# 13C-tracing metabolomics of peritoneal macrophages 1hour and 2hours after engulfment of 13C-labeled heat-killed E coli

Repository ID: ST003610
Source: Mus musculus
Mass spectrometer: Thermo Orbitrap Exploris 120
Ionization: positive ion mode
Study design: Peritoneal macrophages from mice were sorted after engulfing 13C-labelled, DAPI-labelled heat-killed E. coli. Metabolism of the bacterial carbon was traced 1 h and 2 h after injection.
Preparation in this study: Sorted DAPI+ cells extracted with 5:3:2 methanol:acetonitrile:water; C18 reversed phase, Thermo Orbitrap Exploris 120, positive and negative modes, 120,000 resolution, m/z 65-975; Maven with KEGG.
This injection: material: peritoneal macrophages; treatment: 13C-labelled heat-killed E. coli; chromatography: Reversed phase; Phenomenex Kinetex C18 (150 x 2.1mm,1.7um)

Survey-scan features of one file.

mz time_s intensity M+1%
708.544 131 1.0e5 -
281.295 131 9.2e4 -
195.123 131 6.7e4 -
337.235 131 6.0e4 -
274.184 131 5.7e4 -
81.595 131 5.4e4 -
464.358 131 7.4e5 27
513.340 131 5.2e5 26
469.314 131 3.7e5 25
110.522 131 1.2e5 -
528.309 131 1.1e5 35
239.149 131 9.7e4 -
492.390 131 9.4e4 -
180.081 131 5.7e4 -
207.174 131 4.9e4 -
425.287 132 2.0e5 30
376.306 132 1.6e5 -
381.261 132 1.3e5 -
554.288 132 1.1e5 -
440.410 132 1.0e5 -
748.613 132 9.8e4 -
337.105 132 9.3e4 -
448.364 132 8.5e4 -
302.233 132 8.3e4 -
657.325 132 5.1e4 -
368.301 132 4.7e4 -
420.332 132 4.2e5 19
307.188 132 2.0e5 -
404.337 132 7.3e4 -
390.727 132 7.0e4 -
642.926 132 5.6e4 -
181.108 132 4.4e4 -
629.457 132 4.3e4 -
566.322 132 2.7e5 26
231.232 132 9.6e4 -
692.559 132 8.4e4 -
820.622 132 6.7e4 -
227.201 132 4.7e4 -
568.340 133 3.2e5 31
299.258 133 2.0e5 -
812.673 133 1.7e5 -
281.248 133 1.3e5 -
590.322 133 7.0e4 -
200.201 133 5.5e4 -
118.528 133 5.0e4 -
706.539 133 8.9e5 -
746.607 133 7.3e5 -
769.594 133 6.7e5 49
787.605 133 6.4e5 -
761.589 133 5.2e5 -
193.122 133 2.4e5 -
685.436 133 2.3e5 43
663.454 133 2.2e5 39
812.609 133 2.0e5 37
494.324 133 1.9e5 23
736.577 133 1.7e5 -
700.528 133 1.6e5 49
620.411 133 1.2e5 74
731.607 133 1.1e5 -
112.519 133 7.9e4 -
90.067 133 5.3e4 -
269.211 133 4.5e4 -
795.610 133 3.9e5 73
814.689 133 3.5e5 31
745.594 133 2.6e5 -
796.586 133 2.1e5 54
680.481 133 2.0e5 46
149.060 133 1.3e5 -
459.437 133 1.2e5 -
606.304 133 9.7e4 -
606.942 133 7.7e4 -
750.624 133 6.1e4 -
457.431 133 5.3e4 -
619.438 133 5.2e4 -
201.185 133 1.7e5 -
552.270 133 1.6e5 -
629.471 133 6.1e4 -
279.159 133 5.5e4 -
123.100 133 4.9e4 -
149.023 133 4.6e4 -
110.522 134 1.7e5 -
484.379 134 8.2e4 -
68.384 134 5.8e4 -
617.933 134 5.9e5 60
488.367 134 4.3e5 -
353.299 134 1.1e5 -
836.617 134 1.1e5 -
357.301 134 5.4e4 -
792.554 134 5.3e4 -
295.227 134 5.0e4 -
781.593 134 4.9e4 -
425.356 134 4.3e4 -
520.340 134 4.9e5 32
486.360 134 2.1e5 45
702.214 134 9.8e4 58
729.563 134 7.0e4 -
127.123 134 4.8e4 -
85.399 134 4.8e4 -
703.544 134 4.5e4 -
830.570 134 8.9e5 -
753.563 134 5.9e5 27
832.583 134 3.8e5 50
485.357 134 2.0e5 -
779.579 134 1.8e5 -
407.848 134 1.4e5 -
709.515 134 1.2e5 -
742.574 134 1.2e5 47
81.395 134 1.1e5 -
399.358 134 1.0e5 -
556.304 134 7.3e4 -
483.350 134 7.2e4 -
484.353 134 6.8e4 -
510.349 134 6.4e4 -
81.619 134 5.2e4 -
794.606 135 8.2e5 -
744.591 135 5.8e5 -
747.514 135 2.9e5 -
700.573 135 2.8e5 43
80.504 135 2.3e5 -
838.633 135 1.3e5 78
835.667 135 1.3e5 -
542.322 135 1.1e5 -
584.929 135 1.1e5 55
506.288 135 1.0e5 -
80.615 135 1.0e5 -
89.008 135 6.8e4 -
731.543 135 6.7e4 -
837.620 135 5.8e4 -
504.309 135 5.6e4 -
87.401 135 5.3e4 -
335.306 135 4.6e4 -
813.685 135 7.2e5 -
722.555 135 2.5e5 54
852.552 135 2.3e5 64
719.542 135 1.9e5 -
742.539 135 1.7e5 52
238.217 135 1.4e5 -
389.727 135 1.4e5 45
109.076 135 1.3e5 -
818.606 135 1.3e5 -
822.638 135 1.0e5 -
607.458 135 9.3e4 74
137.082 135 8.3e4 -
139.098 135 7.3e4 -
183.160 135 6.2e4 -
168.113 135 5.2e4 -
249.182 135 4.5e4 -
110.071 135 7.5e5 -
831.573 135 5.4e5 -
774.542 135 2.4e5 -
88.076 135 1.6e5 -
745.559 135 1.3e5 -
406.338 135 1.0e5 48
706.592 135 9.7e4 -
65.938 135 8.6e4 -
119.014 135 7.1e4 -
354.285 135 7.0e4 -
814.634 135 6.7e4 -
755.577 135 5.9e4 -
747.574 135 5.5e4 -
65.994 135 4.8e4 -
824.652 135 4.3e4 -
128.118 136 8.1e5 6
126.103 136 8.1e5 8
87.092 136 7.7e5 -
595.920 136 7.6e5 76
101.071 136 7.2e5 -
251.128 136 1.9e5 -
103.087 136 1.7e5 -
117.066 136 7.8e4 -
193.145 136 7.8e4 -
445.120 136 6.8e4 -
467.102 136 6.2e4 -
397.333 136 5.0e4 -
180.149 136 4.4e4 -
111.092 136 5.9e5 -
153.114 136 5.3e5 -
112.087 136 4.8e5 -
151.098 136 3.5e5 -
165.113 136 3.0e5 -
598.398 136 1.3e5 66
407.183 136 1.0e5 -
70.065 136 8.7e4 -
272.222 136 8.4e4 -
233.151 136 7.2e4 -
164.118 136 6.6e4 -
353.801 136 6.5e4 -
730.575 136 6.2e4 -
127.087 136 6.1e4 -
188.093 136 6.0e4 -
183.124 136 5.9e4 -
169.108 136 5.6e4 -
119.082 136 5.6e4 -
130.134 136 5.3e4 -
171.124 136 4.5e4 -
167.129 136 3.5e5 -
155.129 136 3.0e5 -
113.108 136 2.2e5 -
194.140 136 1.9e5 -
596.923 136 1.8e5 -
